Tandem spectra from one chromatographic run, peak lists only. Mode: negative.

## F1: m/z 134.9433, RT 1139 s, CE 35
s, 50-100%	59.013
m, 15-50%	50.441, 120.823, 62.501, 63.624, 51.763, 60.891, 58.686, 56.367, 55.885, 52.689

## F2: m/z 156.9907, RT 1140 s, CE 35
s, 50-100%	59.014

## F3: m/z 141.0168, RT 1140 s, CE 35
s, 50-100%	59.014

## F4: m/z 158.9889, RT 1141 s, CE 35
s, 50-100%	59.014
w, 0-15%	61.018

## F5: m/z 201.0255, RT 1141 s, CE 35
s, 50-100%	59.014
w, 0-15%	173.544, 95.704, 125.197, 65.308, 172.348, 94.312, 166.034, 52.592, 65.459, 116.544, 87.661, 78.116, 159.014

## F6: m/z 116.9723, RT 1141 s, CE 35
s, 50-100%	59.013, 73.029, 81.024
m, 15-50%	75.008

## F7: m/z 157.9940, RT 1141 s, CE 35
s, 50-100%	59.014
m, 15-50%	60.017
w, 0-15%	68.930, 83.065

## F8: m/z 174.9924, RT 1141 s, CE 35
s, 50-100%	59.013
m, 15-50%	88.222, 158.406, 72.160, 78.099, 171.366, 62.817, 53.199

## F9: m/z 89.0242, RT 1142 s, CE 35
s, 50-100%	89.024
m, 15-50%	83.184, 82.632, 57.286, 55.624

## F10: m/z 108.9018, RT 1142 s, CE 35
s, 50-100%	73.825, 87.358, 51.317, 56.501, 56.700, 58.885, 71.899, 52.955, 84.765

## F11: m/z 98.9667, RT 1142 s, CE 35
s, 50-100%	60.993
m, 15-50%	59.013, 88.080, 87.930

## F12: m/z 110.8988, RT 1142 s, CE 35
s, 50-100%	52.613, 106.617, 97.957, 90.905, 54.466, 51.205, 71.148, 52.096

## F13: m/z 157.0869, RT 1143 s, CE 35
s, 50-100%	59.014

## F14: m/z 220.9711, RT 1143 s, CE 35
s, 50-100%	59.013, 166.983
m, 15-50%	74.375, 93.373, 70.682, 67.762, 107.835, 65.832, 78.973, 79.545, 55.302, 90.757, 73.869

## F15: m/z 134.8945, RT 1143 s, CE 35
s, 50-100%	134.894
m, 15-50%	59.013, 92.025

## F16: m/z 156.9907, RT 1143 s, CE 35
s, 50-100%	59.014

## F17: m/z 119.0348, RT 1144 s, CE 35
s, 50-100%	59.014

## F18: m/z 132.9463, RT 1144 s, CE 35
s, 50-100%	59.014
m, 15-50%	98.093, 64.636, 93.700, 92.892, 79.287, 71.490, 60.525, 69.286, 53.360, 75.792, 73.816, 55.885, 55.234

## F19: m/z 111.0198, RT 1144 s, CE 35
s, 50-100%	111.019
m, 15-50%	60.127, 81.122, 88.172, 107.895, 78.350, 53.758, 62.653

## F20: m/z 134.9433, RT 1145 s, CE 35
s, 50-100%	59.013, 76.061, 92.025, 114.032, 81.956

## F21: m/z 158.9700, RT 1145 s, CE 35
s, 50-100%	59.014
w, 0-15%	61.018, 60.017, 60.993

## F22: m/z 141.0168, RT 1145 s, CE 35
s, 50-100%	59.014

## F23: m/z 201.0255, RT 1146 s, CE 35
s, 50-100%	59.014
m, 15-50%	173.554
w, 0-15%	59.119, 53.045, 136.018, 58.218, 67.832, 53.614, 108.672, 53.484, 71.395, 66.471, 75.610

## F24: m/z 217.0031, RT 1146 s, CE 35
s, 50-100%	59.014
m, 15-50%	174.992, 173.544
w, 0-15%	69.383, 61.799, 79.639, 70.664, 54.304, 95.549, 55.420, 50.854

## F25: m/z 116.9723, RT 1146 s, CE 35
s, 50-100%	59.013, 73.029
m, 15-50%	88.545, 74.369, 106.413, 91.363, 50.897, 66.701

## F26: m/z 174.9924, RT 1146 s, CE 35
s, 50-100%	59.013
m, 15-50%	108.128, 85.884, 99.861, 126.156

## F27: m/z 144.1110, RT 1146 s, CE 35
s, 50-100%	61.988, 140.923, 73.407, 89.946
m, 15-50%	78.484, 82.837

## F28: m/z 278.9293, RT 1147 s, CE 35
s, 50-100%	59.013
m, 15-50%	86.909, 137.994, 177.859, 74.945, 64.925

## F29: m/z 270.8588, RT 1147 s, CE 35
s, 50-100%	59.014, 112.856, 124.135, 69.000

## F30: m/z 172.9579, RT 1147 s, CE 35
s, 50-100%	154.947
m, 15-50%	149.997, 54.980, 150.003, 82.988, 58.900, 59.910

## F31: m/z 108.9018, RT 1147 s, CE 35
s, 50-100%	71.414, 59.528, 52.585, 82.993, 62.623, 95.307, 63.460, 53.454, 61.510, 51.727, 51.939, 65.597, 51.159

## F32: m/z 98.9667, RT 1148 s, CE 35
s, 50-100%	60.993
m, 15-50%	59.120, 69.732, 52.994, 60.164, 59.013

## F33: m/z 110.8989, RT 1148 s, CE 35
s, 50-100%	74.903, 108.862, 108.111, 70.065

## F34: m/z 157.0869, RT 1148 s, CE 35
s, 50-100%	59.014

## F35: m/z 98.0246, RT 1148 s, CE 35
s, 50-100%	93.163, 93.118, 93.071, 67.158, 55.339, 83.157

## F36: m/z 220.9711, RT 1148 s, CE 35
s, 50-100%	59.013, 166.983, 89.097
m, 15-50%	109.031, 90.054

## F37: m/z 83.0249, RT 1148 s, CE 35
s, 50-100%	67.129

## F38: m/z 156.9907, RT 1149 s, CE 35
s, 50-100%	59.014

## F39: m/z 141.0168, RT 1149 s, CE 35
s, 50-100%	59.014

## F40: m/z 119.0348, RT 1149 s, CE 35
s, 50-100%	59.014

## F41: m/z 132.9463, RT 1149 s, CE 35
s, 50-100%	59.014
m, 15-50%	86.725, 75.008, 67.255, 79.625
w, 0-15%	93.529

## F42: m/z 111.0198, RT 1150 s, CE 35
s, 50-100%	111.020, 68.967, 70.015
m, 15-50%	68.887

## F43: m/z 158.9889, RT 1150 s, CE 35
s, 50-100%	59.013
w, 0-15%	61.018, 60.017

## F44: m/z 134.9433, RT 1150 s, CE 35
s, 50-100%	59.013, 71.015

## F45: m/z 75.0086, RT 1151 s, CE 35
s, 50-100%	75.008
m, 15-50%	60.171, 68.920, 61.507

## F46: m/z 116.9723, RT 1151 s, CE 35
s, 50-100%	59.013, 73.029
m, 15-50%	103.070, 93.908

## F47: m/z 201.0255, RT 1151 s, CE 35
s, 50-100%	59.014
m, 15-50%	173.555
w, 0-15%	180.667, 186.442, 86.677, 51.113, 61.290, 52.056, 53.202, 166.568

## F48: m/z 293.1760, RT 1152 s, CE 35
s, 50-100%	221.154, 236.105
m, 15-50%	220.146, 215.212, 193.128, 234.176

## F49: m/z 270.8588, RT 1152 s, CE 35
s, 50-100%	59.013, 104.039, 136.976, 61.983, 89.881, 164.167, 57.054, 56.070

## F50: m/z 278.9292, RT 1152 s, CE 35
s, 50-100%	59.013
m, 15-50%	141.017, 150.968, 68.936, 191.217, 98.021, 84.971, 138.126, 62.057

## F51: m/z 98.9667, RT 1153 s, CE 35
s, 50-100%	60.993
m, 15-50%	59.013, 62.086, 88.753, 50.209, 69.288, 74.596, 74.858, 62.594

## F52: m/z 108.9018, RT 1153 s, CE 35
s, 50-100%	61.231, 63.382, 56.809, 62.612, 50.384

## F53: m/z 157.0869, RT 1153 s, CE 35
s, 50-100%	59.014

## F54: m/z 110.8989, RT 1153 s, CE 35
s, 50-100%	88.930, 67.030, 50.949, 60.054, 88.919

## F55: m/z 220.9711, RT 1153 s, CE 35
s, 50-100%	59.013, 166.983
m, 15-50%	116.856, 109.080, 133.013, 205.123, 97.084, 137.032, 66.974

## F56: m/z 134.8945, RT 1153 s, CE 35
s, 50-100%	59.013, 107.036, 134.894, 61.066

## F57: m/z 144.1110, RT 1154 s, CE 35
s, 50-100%	61.988, 68.946, 80.978, 62.059, 68.980, 67.989

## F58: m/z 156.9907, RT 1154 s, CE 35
s, 50-100%	59.014

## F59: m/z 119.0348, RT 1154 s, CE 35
s, 50-100%	59.014

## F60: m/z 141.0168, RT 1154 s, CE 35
s, 50-100%	59.014

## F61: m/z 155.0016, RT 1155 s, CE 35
s, 50-100%	59.014

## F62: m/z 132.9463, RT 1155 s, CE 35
s, 50-100%	59.014
m, 15-50%	75.750
w, 0-15%	101.871, 102.286, 102.838

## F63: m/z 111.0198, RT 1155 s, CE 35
s, 50-100%	111.019
m, 15-50%	83.152, 99.478, 67.789, 68.154, 55.559, 68.609

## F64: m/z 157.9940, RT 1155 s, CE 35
s, 50-100%	59.014
m, 15-50%	60.017
w, 0-15%	73.962, 56.078, 137.981

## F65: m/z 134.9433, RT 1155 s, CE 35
s, 50-100%	59.013
m, 15-50%	99.925, 82.024, 67.898

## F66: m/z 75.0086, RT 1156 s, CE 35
s, 50-100%	75.008, 66.097, 57.303
m, 15-50%	70.962, 59.640, 57.302

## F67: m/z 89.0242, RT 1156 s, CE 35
s, 50-100%	89.024
m, 15-50%	50.525

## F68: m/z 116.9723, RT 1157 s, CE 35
s, 50-100%	59.013, 73.029, 75.008
m, 15-50%	98.993

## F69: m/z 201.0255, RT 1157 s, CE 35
s, 50-100%	59.014
w, 0-15%	168.917, 122.974, 114.016

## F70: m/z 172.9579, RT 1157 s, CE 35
s, 50-100%	154.947
m, 15-50%	91.469, 83.633, 136.393, 163.272, 98.556, 85.290, 81.017, 159.729, 61.591

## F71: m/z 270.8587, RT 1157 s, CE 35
s, 50-100%	59.013, 233.963, 245.281, 119.138
m, 15-50%	151.864

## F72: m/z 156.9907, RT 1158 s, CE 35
s, 50-100%	59.014

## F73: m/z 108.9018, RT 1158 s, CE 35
s, 50-100%	79.362, 50.795, 84.858, 80.634, 70.054

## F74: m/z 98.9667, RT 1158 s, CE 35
s, 50-100%	60.993
m, 15-50%	59.013, 84.197, 53.311, 82.360, 76.222, 75.379

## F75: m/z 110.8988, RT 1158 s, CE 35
s, 50-100%	58.289, 78.418, 64.102, 94.325, 61.743, 90.007

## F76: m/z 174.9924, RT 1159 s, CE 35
s, 50-100%	59.013
m, 15-50%	134.088, 167.619, 101.108, 74.690, 50.342, 53.090, 51.454, 51.302, 118.195, 87.424, 108.303

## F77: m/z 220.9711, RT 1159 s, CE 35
s, 50-100%	59.013, 166.983, 73.029
m, 15-50%	75.109, 195.183

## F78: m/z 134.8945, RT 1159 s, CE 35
s, 50-100%	134.894, 59.013
m, 15-50%	50.961, 107.036

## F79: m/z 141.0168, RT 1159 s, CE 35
s, 50-100%	59.014

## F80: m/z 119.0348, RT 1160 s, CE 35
s, 50-100%	59.014

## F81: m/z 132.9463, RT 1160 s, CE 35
s, 50-100%	59.013
m, 15-50%	77.717, 118.269, 118.878, 58.132, 50.539, 62.728, 57.607
w, 0-15%	54.079

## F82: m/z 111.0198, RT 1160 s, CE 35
s, 50-100%	111.019
m, 15-50%	55.594, 68.553, 63.204, 87.989, 60.008, 75.637, 84.287, 83.783

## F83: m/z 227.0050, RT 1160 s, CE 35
s, 50-100%	59.014
m, 15-50%	166.983
w, 0-15%	148.973, 63.892

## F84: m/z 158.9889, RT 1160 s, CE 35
s, 50-100%	59.014
w, 0-15%	61.018, 60.017

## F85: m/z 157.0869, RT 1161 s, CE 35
s, 50-100%	59.014

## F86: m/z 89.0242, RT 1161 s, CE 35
s, 50-100%	89.024
m, 15-50%	67.721

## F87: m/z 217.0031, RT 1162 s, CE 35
s, 50-100%	59.014
m, 15-50%	174.992, 173.543
w, 0-15%	65.613, 54.357, 181.356, 82.956, 59.413, 59.331, 112.256, 65.104, 58.715

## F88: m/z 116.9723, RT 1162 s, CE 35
s, 50-100%	59.013
m, 15-50%	73.029, 78.996, 68.982

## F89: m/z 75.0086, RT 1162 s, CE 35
s, 50-100%	75.008, 53.097, 52.660, 53.214, 61.334, 66.306

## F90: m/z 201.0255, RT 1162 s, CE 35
s, 50-100%	59.014
m, 15-50%	133.905, 93.905, 184.161, 137.074, 102.936, 68.935, 75.908

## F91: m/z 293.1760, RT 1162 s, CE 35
s, 50-100%	221.155, 236.105, 220.146
m, 15-50%	293.179, 188.968

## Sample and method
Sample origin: Vibrio cholerae
Acquired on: Thermo Fusion Orbitrap
Run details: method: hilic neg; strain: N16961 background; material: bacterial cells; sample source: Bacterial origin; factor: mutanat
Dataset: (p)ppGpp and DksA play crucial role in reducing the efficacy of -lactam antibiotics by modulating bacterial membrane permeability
